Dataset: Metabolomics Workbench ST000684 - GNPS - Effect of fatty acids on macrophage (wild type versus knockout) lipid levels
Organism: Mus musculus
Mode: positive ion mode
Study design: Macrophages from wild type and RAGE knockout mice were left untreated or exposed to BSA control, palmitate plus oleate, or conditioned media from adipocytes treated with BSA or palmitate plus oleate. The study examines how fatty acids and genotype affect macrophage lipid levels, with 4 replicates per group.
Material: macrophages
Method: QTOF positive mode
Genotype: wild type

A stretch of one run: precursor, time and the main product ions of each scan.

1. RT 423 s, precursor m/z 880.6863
strong (>30%): 822.6365 880.6802
medium (5-30%): 184.0744 762.5992 763.6086

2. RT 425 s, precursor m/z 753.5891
strong (>30%): 364.2607 365.2644 389.3041 390.3076 612.5419
medium (5-30%): 512.3111 513.3154 613.5540 735.5458
weak (<5%): 363.2865 611.5380

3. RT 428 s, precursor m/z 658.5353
strong (>30%): 387.2852 641.5172 658.5345
medium (5-30%): 311.2565 313.2528 337.2702 361.2811 593.3785 623.4865 623.5259
weak (<5%): 135.1254 187.1559 295.2408 528.4498

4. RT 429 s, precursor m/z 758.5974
strong (>30%): 617.5502
medium (5-30%): 184.0721

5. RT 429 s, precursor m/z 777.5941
strong (>30%): 385.2739 386.2782 392.2926 393.2972 636.5412
medium (5-30%): 184.0735 389.3049 390.2782 508.2812 509.2859 637.5550 759.5529
weak (<5%): 294.3194 307.2969

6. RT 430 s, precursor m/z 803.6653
strong (>30%): 803.6617
medium (5-30%): 184.0731
weak (<5%): 385.2752 386.2797 415.3208 418.3076 419.3103 579.5339 662.5637 785.6524

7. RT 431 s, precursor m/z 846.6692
strong (>30%): 788.6152
medium (5-30%): 184.0732 846.6630

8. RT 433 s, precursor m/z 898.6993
strong (>30%): 898.6870
medium (5-30%): 184.0732 811.6686 840.6443
weak (<5%): 815.6395 839.6300

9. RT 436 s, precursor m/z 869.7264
strong (>30%): 811.6690
medium (5-30%): 184.0730 684.6000 869.7150

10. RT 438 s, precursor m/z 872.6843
strong (>30%): 814.6328
medium (5-30%): 184.0731

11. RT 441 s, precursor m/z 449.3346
strong (>30%): 59.0630 449.3381
medium (5-30%): 410.3022 419.3136 419.8205
weak (<5%): 162.9450 264.2667 366.2123

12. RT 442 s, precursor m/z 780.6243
strong (>30%): 639.5702
medium (5-30%): 184.0732 390.2761 391.3201 417.3362
weak (<5%): 388.2915

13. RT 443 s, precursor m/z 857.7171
strong (>30%): 799.6672
medium (5-30%): 184.0736

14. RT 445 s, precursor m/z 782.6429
strong (>30%): 602.5853 641.5764 764.6398
medium (5-30%): 184.0732 262.2520 264.2685 364.2618 365.2635 417.3377 418.3395 419.3416 584.5728 620.5991
weak (<5%): 392.3267

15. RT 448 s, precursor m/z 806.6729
strong (>30%): 417.3366 665.5862 748.6213
medium (5-30%): 184.0739 390.2744
weak (<5%): 414.3044 540.3450

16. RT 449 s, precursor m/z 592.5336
strong (>30%): 574.5524
medium (5-30%): 262.2516 264.2665 287.2356 556.5493 557.4935 575.4973 575.5259
weak (<5%): 557.4691

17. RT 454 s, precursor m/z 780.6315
strong (>30%): 389.3051 392.2928 639.5709
medium (5-30%): 307.3005 512.3130 762.5748
weak (<5%): 294.3166

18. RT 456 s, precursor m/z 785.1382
strong (>30%): 643.5953 644.6046
medium (5-30%): 184.0746 390.3111 391.3142 580.5295 623.6172 642.5594 642.5820 642.5945 642.6309 644.5305 644.5701
weak (<5%): 185.0720

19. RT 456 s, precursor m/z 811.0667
strong (>30%): 184.0731 627.5850 628.5906 750.5817 751.5832 752.5864 787.6684
medium (5-30%): 626.5862 627.6194 649.6371 652.5994 670.5917 776.5927 793.6728

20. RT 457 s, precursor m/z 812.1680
strong (>30%): 184.0735 627.5375 787.6727 788.6714 809.6546 810.6579 812.1646
medium (5-30%): 652.5930 653.6011 750.5704 751.5822 753.5942 776.5887 777.6003

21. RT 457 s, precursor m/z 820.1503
strong (>30%): 820.1533
medium (5-30%): 761.6234 762.6292 790.6149
weak (<5%): 184.0729 612.6030 613.6155 630.6261 631.6152 635.5931 636.6290 637.6345 679.5724 760.6177

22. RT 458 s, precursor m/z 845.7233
strong (>30%): 787.6699
medium (5-30%): 184.0732 845.7230

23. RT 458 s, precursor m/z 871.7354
strong (>30%): 813.6847
medium (5-30%): 184.0739 871.7372

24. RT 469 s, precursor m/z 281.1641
strong (>30%): 149.0232 150.0265 151.0284
medium (5-30%): 206.0877 207.0921 281.1637
weak (<5%): 121.0292

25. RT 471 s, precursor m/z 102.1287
strong (>30%): 60.0473 102.1275
medium (5-30%): 60.0837

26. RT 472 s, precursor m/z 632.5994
strong (>30%): 614.5872 632.6071
medium (5-30%): 250.2536 262.2542 264.2692 596.5770 615.5309

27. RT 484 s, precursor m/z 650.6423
strong (>30%): 632.6258 650.6365
medium (5-30%): 252.2754 264.2685 614.6026
weak (<5%): 327.2878 614.6310

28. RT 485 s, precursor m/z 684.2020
strong (>30%): 684.2032
medium (5-30%): 341.0180 355.0695 429.0877
weak (<5%): 147.0650 207.0323 221.0828 266.9989 281.0483 295.1037 400.9849 489.0520

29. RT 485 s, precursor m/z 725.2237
strong (>30%): 269.2203 361.2632 361.2844 362.2687 362.2826 364.2624 365.2635 542.4983 584.4919 627.5435 643.5192 666.4832 690.6136
medium (5-30%): 59.0650

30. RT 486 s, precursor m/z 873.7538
strong (>30%): 815.6978
medium (5-30%): 184.0729 873.7525

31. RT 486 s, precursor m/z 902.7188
strong (>30%): 815.6956 844.6779 902.7148
medium (5-30%): 184.0723
weak (<5%): 589.4814 885.7242

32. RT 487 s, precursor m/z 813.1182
strong (>30%): 184.0732 628.5391
medium (5-30%): 633.6525 650.6406 651.6497
weak (<5%): 627.5446 795.6698

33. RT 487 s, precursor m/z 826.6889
strong (>30%): 778.6084 815.6984 816.7039
medium (5-30%): 184.0734 654.6152 685.6102 779.6083 808.6968

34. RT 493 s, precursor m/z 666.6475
strong (>30%): 666.6387
medium (5-30%): 551.5019 631.5549 648.6229 649.5654
weak (<5%): 59.0636 264.2665 282.2796 300.2894 341.3055 342.3081 343.3153 364.2912 630.6171

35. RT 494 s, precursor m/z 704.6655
strong (>30%): 704.6586
medium (5-30%): 59.0627 184.0741 628.5976
weak (<5%): 185.0757 392.2939 563.4882 563.5566 618.6083 669.5939 686.6570 687.5320 687.5801 687.5912

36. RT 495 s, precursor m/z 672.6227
strong (>30%): 637.5547 654.6154 655.5666
medium (5-30%): 262.2496 264.2685 313.2497 321.2564 339.2668 387.2878 413.3039 636.6127
weak (<5%): 290.2840 415.3202

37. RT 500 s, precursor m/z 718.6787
strong (>30%): 718.6783
medium (5-30%): 59.0636 184.0774 577.5239 603.5342 683.6046 701.6099
weak (<5%): 265.2432 339.2884 604.5419 642.6330 683.5696 701.4883 701.5278

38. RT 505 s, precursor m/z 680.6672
strong (>30%): 680.6666
medium (5-30%): 59.0634 604.6052 607.3901 663.4528
weak (<5%): 264.2680 381.3021 409.3315 495.2649 551.3261 575.5032 622.6133 664.4579

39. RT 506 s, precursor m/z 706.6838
strong (>30%): 706.6812
medium (5-30%): 59.0631 630.6182
weak (<5%): 264.2675 605.6125 648.6257

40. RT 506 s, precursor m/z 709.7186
strong (>30%): 709.7104
medium (5-30%): 88.1125 604.6068 622.6138 632.6298
weak (<5%): 59.0625 264.2671 586.5990 614.6130

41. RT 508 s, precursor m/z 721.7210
strong (>30%): 630.6198 721.7186
medium (5-30%): 59.0623 74.0967 264.2691 580.5449 604.5995 606.5516 648.6273
weak (<5%): 184.0695 282.2794 405.3256 622.6113 661.4925

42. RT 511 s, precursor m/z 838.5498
strong (>30%): 653.5490 838.5466
medium (5-30%): 697.6363 761.5116 779.6150 820.7084

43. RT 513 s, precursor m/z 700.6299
strong (>30%): 683.5943
medium (5-30%): 341.2847 387.2894 415.3173 580.5460 585.5187 602.5336 614.6100 632.6204 632.6480 665.5903
weak (<5%): 537.5039 602.5027

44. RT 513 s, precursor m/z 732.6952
strong (>30%): 732.6943
medium (5-30%): 59.0625 184.0728
weak (<5%): 591.5381 591.6000 613.6006 630.6321 631.6118 631.6345 633.6536 645.6279 656.6492 672.5505 715.7028

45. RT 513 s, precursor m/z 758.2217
strong (>30%): 758.2220
medium (5-30%): 281.0518 341.0184 355.0708 415.0337 429.0898 503.1065
weak (<5%): 147.0655 207.0326 221.0837 266.9998 295.1043 326.9661

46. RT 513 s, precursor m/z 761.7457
strong (>30%): 184.0728 281.0510 283.0525 505.1100 506.1035 761.7438
medium (5-30%): 88.1123 282.0514 284.0491 343.0168 431.0790 432.0862 507.1036 577.5165

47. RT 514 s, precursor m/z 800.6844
strong (>30%): 800.6837
medium (5-30%): 59.0629 184.0732
weak (<5%): 391.2851 392.3058 522.5838 544.3861 615.5468 627.5386 659.6125 740.5376 757.5045 782.6490 783.5238

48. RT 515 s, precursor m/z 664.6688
strong (>30%): 549.4853 552.3350 608.3930 629.5287 646.6412 647.6695
medium (5-30%): 59.0625 264.2666 278.2810 440.2104 496.2681 628.6234 647.4664 647.6467

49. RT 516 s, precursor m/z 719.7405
strong (>30%): 719.7366
medium (5-30%): 88.1124 604.5372 632.6392
weak (<5%): 184.0759 339.2869 578.5112 578.5352 579.5403 605.5609 659.6141 684.5974 702.5060 702.6395

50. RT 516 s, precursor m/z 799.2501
strong (>30%): 799.2457
medium (5-30%): 59.0626 391.2823 392.2866
weak (<5%): 149.0232 184.0744 279.1519 577.5294 614.5503 681.6793 748.4866 748.5310 781.6713 797.1221

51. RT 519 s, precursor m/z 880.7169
strong (>30%): 551.5035 589.4782 845.7162
medium (5-30%): 184.0722 277.2158 607.4869 721.5939 739.6611 827.7117
weak (<5%): 863.7120

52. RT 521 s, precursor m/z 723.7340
strong (>30%): 723.7279
medium (5-30%): 88.1131 618.6146 663.4540 706.5000
weak (<5%): 264.2681 361.2721 370.3546 439.3143 551.3358 600.5959 608.5720 625.5161 636.6298

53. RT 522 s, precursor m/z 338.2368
strong (>30%): 59.0632
medium (5-30%): 60.0660 60.0826 209.1187 256.2633 279.1559 321.2086 321.3180
weak (<5%): 84.0818 149.0188 303.2928

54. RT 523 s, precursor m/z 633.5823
strong (>30%): 264.2726 265.2674 391.3297 615.5760 615.6299
medium (5-30%): 282.2793 299.2784 317.2842 365.3189 369.3926 391.3074 393.3314 617.4252 631.6149

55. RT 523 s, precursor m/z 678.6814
strong (>30%): 660.6646 661.6022 678.6752
medium (5-30%): 59.0641 264.2703 292.2991 418.3434 419.3372 563.4947 580.5464 642.6519 643.5931 661.4514
weak (<5%): 563.5291

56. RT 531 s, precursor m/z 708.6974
strong (>30%): 708.6980
medium (5-30%): 59.0636 632.6335
weak (<5%): 264.2679 409.3324 650.6445 706.4370

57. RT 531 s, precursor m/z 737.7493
strong (>30%): 88.1134 632.6336 737.7488
medium (5-30%): 264.2688 650.6415
weak (<5%): 614.6213

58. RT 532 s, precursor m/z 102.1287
strong (>30%): 60.0472 60.0834 102.1281
medium (5-30%): 58.0677
weak (<5%): 74.0988

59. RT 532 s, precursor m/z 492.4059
strong (>30%): 102.1286 492.4082
medium (5-30%): 363.1728 419.2322 475.3018
weak (<5%): 391.2898

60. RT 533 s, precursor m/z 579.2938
strong (>30%): 301.1414
medium (5-30%): 579.2909
